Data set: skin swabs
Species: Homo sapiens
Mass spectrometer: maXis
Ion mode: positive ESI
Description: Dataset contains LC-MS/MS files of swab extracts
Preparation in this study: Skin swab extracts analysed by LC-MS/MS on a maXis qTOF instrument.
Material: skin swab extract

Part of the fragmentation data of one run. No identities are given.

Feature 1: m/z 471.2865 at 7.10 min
393.3489/39
392.3436/261
391.3411/999
196.1255/36
195.1222/155
177.1126/34
133.0860/22

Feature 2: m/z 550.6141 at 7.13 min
548.6785/108
548.6087/999
548.4513/82
548.3590/361
547.8546/389
547.3614/251
546.9569/101
533.3194/94
530.3335/86
517.9863/79
509.3316/86
503.3454/81
493.2886/98
459.2292/90
417.0659/79
367.1939/158
355.2379/78
349.2746/146
333.2361/115
325.1151/78
323.1843/78
313.0537/78
301.7038/151
300.3629/127
299.3480/411
298.3506/533
297.2183/91
295.2654/82
282.2704/98
264.1867/77
228.1201/81
192.0916/99
157.1194/83
131.0678/173
129.0953/171
127.1467/86

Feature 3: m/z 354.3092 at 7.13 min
352.3587/259
351.3087/126
336.3054/77
332.3027/536
331.3032/999
318.3000/86
313.2866/224
313.2640/100
308.2227/75
270.1833/80
267.1768/95
257.1895/80
251.2133/138
195.1019/201
181.1028/149
171.1241/133
151.0724/140
147.0903/164
146.0952/121
127.0772/78
118.0802/135
113.1333/167
113.0776/227

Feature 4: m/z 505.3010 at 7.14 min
503.3372/999
503.2928/256
502.3823/146
489.3685/161
469.2491/184
467.3233/131
463.1855/215
460.3903/135
459.3978/332
445.3619/296
441.3696/308
439.1944/262
438.2973/144
417.2607/192
410.2841/169
399.1669/190
395.2664/127
367.3253/228
338.2187/180
296.9923/131
293.1925/165
261.1670/156
259.1440/154
257.2221/152
256.2563/139
233.1320/137
229.2141/182
224.1517/175
219.2104/148
177.1629/167
161.1337/215
133.0825/266
121.0964/194
117.9583/173
101.0920/169
97.0602/135

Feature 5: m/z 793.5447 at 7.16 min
791.5507/441
791.4780/356
790.6091/999
787.4456/347
776.5072/342
731.9436/375
697.3898/258
650.4285/333
620.4265/333
617.2204/286
583.3735/281
561.2897/277
560.2748/511
559.2912/680
548.1682/281
547.3038/417
528.2627/403
507.3103/281
501.3606/258
487.1821/300
482.3723/272
405.2433/389
389.2131/286
375.2415/314
371.2203/309
353.2078/361
345.2082/291
335.2543/450
317.0175/295
281.1028/277
272.1964/314
259.1125/324
237.0766/305
215.1018/267
172.1959/352
87.0422/342

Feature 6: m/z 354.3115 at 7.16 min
337.1839/75
335.2917/86
332.3068/136
331.3053/999
331.2687/64
320.0257/43
314.3027/92
313.2871/236
311.1560/107
310.3146/99
307.1191/69
295.2676/113
283.1915/111
251.1931/104
246.2841/32
235.2090/145
201.1599/30
169.1374/70
147.0939/79
131.0934/174
99.0614/303
97.0922/104
89.0433/137

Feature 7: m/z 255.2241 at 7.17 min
237.2242/999
219.2100/785
199.1990/175
195.2095/261
185.1519/123
182.1600/171
181.1624/376
163.1447/390
157.1206/146
153.1667/136
153.1226/199
140.1557/162
140.1143/171
139.1359/136
139.1178/210
125.0942/123
123.9983/58
122.1054/185
121.1036/164
115.8373/43
101.0598/187
99.1155/146
97.0657/173
95.0831/162
88.0490/123
85.0631/125
80.9482/103

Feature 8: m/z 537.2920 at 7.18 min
477.3284/22
458.3535/249
457.3486/999
414.3264/20
413.3156/31

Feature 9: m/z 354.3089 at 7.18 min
352.3566/93
347.1431/105
338.3501/132
337.2665/66
334.2604/106
333.2951/68
332.3006/250
331.3006/999
331.1600/76
329.1573/28
323.0229/25
317.3211/75
315.2994/115
313.2936/346
313.2356/67
311.2754/89
311.1941/31
300.0362/85
285.2408/111
228.1224/111
228.0552/86
202.0128/83
187.0461/66
177.1614/107
148.0859/155
147.0659/73
117.0707/178
113.0794/128
111.1187/111
99.0637/63
95.0151/122
85.0490/80
75.0251/107

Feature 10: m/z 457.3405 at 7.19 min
455.3100/359
442.3492/341
428.2837/445
399.3090/463
399.1536/999
387.2856/555
379.3641/378
377.1602/603
376.1910/426
369.3190/311
313.1890/469
287.0856/353
279.1801/378
269.1950/457
268.2079/451
265.1679/573
263.1854/707
259.1306/366
249.2226/530
243.1771/890
234.1528/506
233.2275/481
232.1162/597
211.1447/555
203.1423/585
201.1608/786
197.2288/396
191.1255/555
189.1590/408
189.0383/494
147.1008/956
131.0881/494
125.1298/597
103.0742/396
101.0857/548
89.0572/524

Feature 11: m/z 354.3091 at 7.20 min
352.3509/94
337.3177/121
333.3196/85
332.3025/282
331.3568/121
331.3020/999
331.2503/75
329.1682/83
314.2870/209
313.2899/382
309.2545/51
302.0267/152
296.2913/89
264.1145/86
228.1217/121
178.0956/69
168.8694/45
148.0855/162
144.0946/91
131.0900/121
127.1116/79
117.0777/117
113.0766/224
111.8462/76
111.1137/124
111.0611/76
99.0626/168
97.0949/139
97.0466/117
95.0147/140
93.0142/124
80.9465/126

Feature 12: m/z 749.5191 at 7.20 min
747.5711/771
747.4935/578
746.5234/727
713.4033/587
683.4264/587
666.0182/526
635.4877/491
616.9689/657
587.8891/648
555.4255/464
510.3893/500
502.3669/640
502.2578/535
490.4230/473
473.1971/535
441.2245/701
433.2575/578
431.2587/832
429.0882/780
420.0449/604
417.3376/464
339.2519/631
325.2283/780
255.2179/613
229.2146/613
228.1229/648
201.0168/526
184.0703/973
177.0036/727
175.0921/815
164.9235/692
147.1082/683
143.1133/701
115.1104/692
103.0767/999
89.0627/771

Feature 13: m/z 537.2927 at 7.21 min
534.6827/44
518.2886/26
495.3365/37
476.1806/36
475.2830/35
458.3612/260
457.4493/51
457.3519/999
416.1500/32
415.1335/24
413.3256/34
404.2433/37
349.2439/31
345.2825/43
345.1924/30
342.2376/31
342.1901/31
307.1739/43
299.3672/26
287.2582/112
286.2333/34
271.2639/39
255.1325/27
229.2187/61
227.1930/32
219.1640/27
205.1059/28
189.1087/39
185.1933/39
177.1139/35
161.1205/26
147.0919/32
145.1236/34
141.1295/35
133.0809/44
127.1569/43

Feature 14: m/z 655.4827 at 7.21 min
653.5295/84
653.4326/125
626.4408/73
610.9030/88
604.9298/105
577.3467/89
501.3757/97
481.3296/150
460.2821/204
459.2777/999
459.2300/96
414.2492/99
395.2716/72
387.1855/70
360.2231/78
353.2604/164
353.2228/83
327.2029/80
310.3172/110
287.2579/91
276.1109/72
265.1614/117
232.1638/84
229.2139/148
222.1445/83
221.1416/180
215.1272/75
203.0833/86
199.0224/82
177.1144/157
169.1110/91
147.0982/89
145.1118/73
134.0892/78
133.0863/502
91.0757/130

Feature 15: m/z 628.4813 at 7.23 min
611.4675/113
591.6643/41
572.3038/45
551.2483/33
547.4079/148
546.4066/652
545.4001/999
545.3333/42
502.3797/121
501.3730/527
445.2843/43
416.2564/70
415.2532/636
371.2225/46
351.2685/45
350.7712/53
331.2390/34
307.1810/39
301.2128/40
294.1976/45
283.1712/36
265.1659/36
222.1379/36
221.1385/42
215.1988/40
206.0574/52
205.1443/45
205.1184/43
177.1139/171
145.1279/36
133.0856/154
131.0886/35
128.1028/35
90.0631/34
89.0579/99
84.0532/48

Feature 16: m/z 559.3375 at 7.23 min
556.3339/33
525.3177/41
516.2883/34
501.3948/32
500.3632/31
498.3592/102
497.3648/32
481.3898/57
480.3960/180
480.3450/53
479.3936/999
446.1577/57
440.3570/36
439.3393/38
391.3334/34
363.1650/57
347.9025/36
329.2997/38
319.7866/38
305.1620/43
303.2518/32
285.2817/55
284.1721/47
283.2084/34
283.1752/36
273.2483/35
259.2519/34
229.1264/92
228.1207/141
226.1025/68
193.1572/42
185.1635/68
178.1143/32
133.0874/50
117.0507/38
101.0619/40

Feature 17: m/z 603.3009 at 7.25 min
601.4459/181
601.3714/138
571.3319/84
569.2947/77
525.4169/231
524.4264/776
523.5539/104
523.4182/999
523.3561/170
516.3359/88
505.8053/115
499.3660/112
484.3716/156
483.3643/992
435.3134/102
423.3235/103
390.2548/77
384.1839/77
374.3273/104
374.1909/83
369.2391/84
327.2049/99
327.1675/95
321.2402/85
319.0500/107
318.1887/82
309.1524/116
302.2217/91
285.2789/185
241.2465/96
177.1190/168
131.1041/138
128.0731/92
125.1268/111
101.0729/100
89.0594/81

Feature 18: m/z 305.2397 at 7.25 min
287.2324/315
281.0504/69
269.2265/249
261.1935/104
260.2404/130
259.2440/999
258.8456/76
255.1499/157
237.1280/74
233.1527/91
217.1549/96
213.1642/78
207.1447/80
203.1779/92
201.1658/90
195.1731/95
189.1674/80
187.1515/88
187.1211/96
178.1255/93
177.1676/75
176.1532/170
175.1467/128
165.1708/109
164.1488/76
161.1317/188
159.1216/87
150.1270/115
149.1314/212
145.0935/94
135.1169/141
121.1009/165
118.0789/110
109.1012/154
107.0857/237
95.0852/341

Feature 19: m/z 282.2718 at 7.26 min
247.2467/999
243.2293/77
243.1291/381
242.0334/215
213.1523/480
184.1740/453
177.1657/287
165.0668/436
163.1451/403
129.0875/359
125.0990/177

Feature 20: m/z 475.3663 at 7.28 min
473.4236/207
473.3602/301
458.3734/410
457.3747/460
455.3648/140
442.1115/127
440.3599/322
439.3488/234
438.2887/138
437.2672/123
421.3481/188
419.2914/134
415.1833/190
395.1289/153
389.2206/148
389.1714/249
368.2939/130
359.3251/148
330.2335/203
279.0958/121
279.0585/999
249.1844/180
239.1618/121
239.0713/134
221.1613/140
219.1710/142
200.1305/140
198.1561/203
194.0219/161
185.0237/146
177.1107/309
175.1462/121
167.1119/148
145.1014/249
129.1268/142
127.1095/127

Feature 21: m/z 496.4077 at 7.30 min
494.5699/43
494.3367/57
493.2940/42
480.4010/46
479.3915/107
475.3886/49
475.1911/43
449.3186/81
436.7905/49
423.3242/41
419.1165/49
361.2018/96
329.9680/55
298.3459/46
292.2621/56
285.1822/81
284.1781/244
283.2079/113
283.1755/999
275.1583/145
259.2046/72
259.1716/58
239.1560/57
229.2193/56
195.1191/88
193.0471/43
177.1138/128
175.1043/71
173.1323/63
161.1121/54
149.1007/74
133.0866/224
117.0888/48
101.0762/57
98.9840/59
89.0623/63

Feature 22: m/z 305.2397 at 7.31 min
288.2405/35
287.2360/139
269.2291/35
260.2456/222
259.2418/999
203.1799/33
189.1610/29
181.1229/49
177.1658/75
175.1487/24
163.1449/31
161.1304/29
151.1479/25
149.1328/66
135.1154/74
125.1306/28
123.1164/39
121.1001/30
109.0995/27
95.0853/53

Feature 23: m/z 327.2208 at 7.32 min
327.2252/999
325.2635/112
287.1735/55
282.2736/68
265.2432/28

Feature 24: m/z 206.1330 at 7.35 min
188.1549/330
188.1245/999
170.1405/354
170.1108/287
143.1197/413
139.0711/291
126.0925/90
123.0774/208

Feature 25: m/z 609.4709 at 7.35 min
306.2514/102
305.2478/399
287.2415/42
260.2449/185
259.2418/999
203.1767/22
181.1215/32
177.1612/24
135.1166/46

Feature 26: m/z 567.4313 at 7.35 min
565.4213/339
565.3860/330
564.4863/335
564.3794/588
549.3287/384
527.3555/353
523.4225/353
519.9886/529
509.2730/705
505.2975/344
497.3669/344
487.3197/393
453.1593/366
391.3440/443
381.2241/357
371.2257/362
365.2313/316
334.1924/466
311.3029/339
310.3074/466
285.1774/366
252.1719/466
235.1747/339
221.1365/375
205.1425/416
203.1827/366
197.2322/371
185.1842/330
177.1143/999
177.0914/393
133.0894/502
133.0622/434
131.0885/425
117.0904/420
89.0578/420
83.0588/411

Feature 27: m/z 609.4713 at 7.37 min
607.3894/22
307.2448/22
306.2524/160
305.2471/481
287.2389/112
261.2497/37
260.2452/227
259.2423/999
203.1817/50
189.1579/21
177.1636/27
149.1299/26
135.1179/36
126.1316/28
125.1323/45
123.1195/23

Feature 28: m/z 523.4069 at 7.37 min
521.3553/352
520.4404/234
507.4424/264
494.3347/222
482.3820/413
482.3472/264
481.3749/999
479.3986/282
467.3040/279
451.2185/264
444.3295/258
442.2119/234
433.2386/282
417.2417/203
394.1715/310
391.0379/231
359.1844/228
347.2055/373
329.2993/243
327.1944/558
285.2686/264
283.0265/404
272.1969/346
260.0449/209
259.2384/249
233.1727/203
198.0968/212
185.1906/343
177.1117/977
171.1793/549
142.0453/352
133.0889/486
131.1087/249
103.0726/343
99.1165/216
95.0983/355

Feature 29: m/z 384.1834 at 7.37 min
367.3255/248
366.3676/400
361.2009/454
350.2487/381
348.2860/230
343.1658/291
342.2491/351
333.2276/841
320.8075/291
302.0422/418
297.2571/533
261.2624/412
227.1774/309
202.8827/67
199.1514/442
177.1736/733
145.0240/121
95.0840/527
80.9471/999

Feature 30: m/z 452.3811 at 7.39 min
437.3844/30
437.3524/22
436.3716/227
435.3672/999
397.0037/21
347.3134/22
285.2787/36
239.1488/66
182.0370/21
177.1107/59
151.0939/36
141.1651/21
133.0835/40
89.0591/28

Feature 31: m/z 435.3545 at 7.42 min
433.3225/178
430.7877/224
419.2368/451
416.2831/140
413.2404/235
409.2822/148
394.2790/137
392.3389/192
391.3454/668
376.2108/150
347.3191/153
340.2884/479
339.2885/457
339.2063/142
308.2271/159
289.2148/142
286.2823/156
275.9601/202
267.0873/183
260.2454/148
240.1535/446
239.1546/999
229.2011/279
229.1255/219
228.1165/378
227.2333/224
219.2005/183
195.1225/547
189.1644/435
177.1605/178
177.1089/473
151.1018/263
133.0873/681
117.0937/181
114.1380/222
89.0625/260

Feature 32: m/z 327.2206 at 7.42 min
325.2709/999
311.2849/21
309.2868/28
281.2800/25
267.2749/27
243.1094/37
113.1311/25

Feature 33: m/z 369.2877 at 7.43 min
367.2628/36
367.2105/25
347.2427/49
346.2350/27
345.2414/323
329.2365/60
328.2350/281
327.2294/999
297.2579/22
185.1296/29
107.0809/22

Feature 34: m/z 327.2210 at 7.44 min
325.3271/47
325.2701/999
311.2993/31
303.2750/21
289.1841/26
279.2143/24
109.1019/21
98.9828/20

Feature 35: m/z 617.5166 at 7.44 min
601.5263/123
600.5273/489
600.4716/72
599.5227/999
501.5387/47
501.4500/56
491.4232/64
437.3777/102
399.3287/49
374.3110/72
373.3127/355
356.3044/45
355.3028/200
295.2803/51
288.2480/46
285.2589/50
269.2238/195
263.1913/65
260.2399/73
259.2448/539
229.1913/85
227.1743/46
220.1220/45
213.1646/134
203.1756/46
201.1633/79
189.1636/184
177.1634/232
173.1355/100
171.1734/49
159.1146/86
147.0981/64
133.0881/47
131.1019/47
125.1321/50
89.0618/66

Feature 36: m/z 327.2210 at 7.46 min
325.3157/292
325.2728/999
325.1774/156
310.2998/132
310.2727/136
169.1173/83

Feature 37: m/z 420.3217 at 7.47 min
420.3230/129
418.3030/302
417.2907/107
405.2717/163
373.2102/115
339.2852/143
250.1832/197
249.1170/193
221.0554/83
172.1417/423
171.1389/999
149.0223/171
85.0986/123

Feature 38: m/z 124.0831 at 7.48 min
124.0862/999
124.0365/246
123.0928/120

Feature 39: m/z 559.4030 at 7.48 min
557.3292/467
556.4003/413
556.3159/434
481.4813/348
436.2049/364
409.3013/369
402.7155/538
395.2621/337
393.2111/489
385.8019/511
354.0298/462
321.3160/494
312.2213/603
283.7237/478
283.2693/364
277.1729/342
243.1564/630
237.1768/331
233.1774/679
229.2144/999
219.1530/538
215.1997/413
208.0755/603
205.1429/342
191.1373/918
175.1342/668
171.1049/391
161.1239/630
147.1030/467
133.0851/511
117.0931/521
101.0020/413
87.0789/472

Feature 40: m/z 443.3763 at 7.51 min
441.3740/795
426.4206/141
426.3808/442
425.3774/999
421.2187/168
407.3698/183
362.3487/245
361.3324/438
361.1671/113
357.3196/105
303.2342/107
301.2159/130
257.0850/110
245.2289/148
235.1989/107
221.1531/145
217.1960/513
215.1860/115
207.1429/118
205.2009/117
203.1769/185
192.1817/117
191.1809/727
189.1655/241
182.1257/141
177.1611/117
168.1075/131
167.1158/137
165.0925/109
151.0960/339
149.1350/385
147.1102/145
133.0856/236
127.1514/109
123.1183/201
121.0932/125
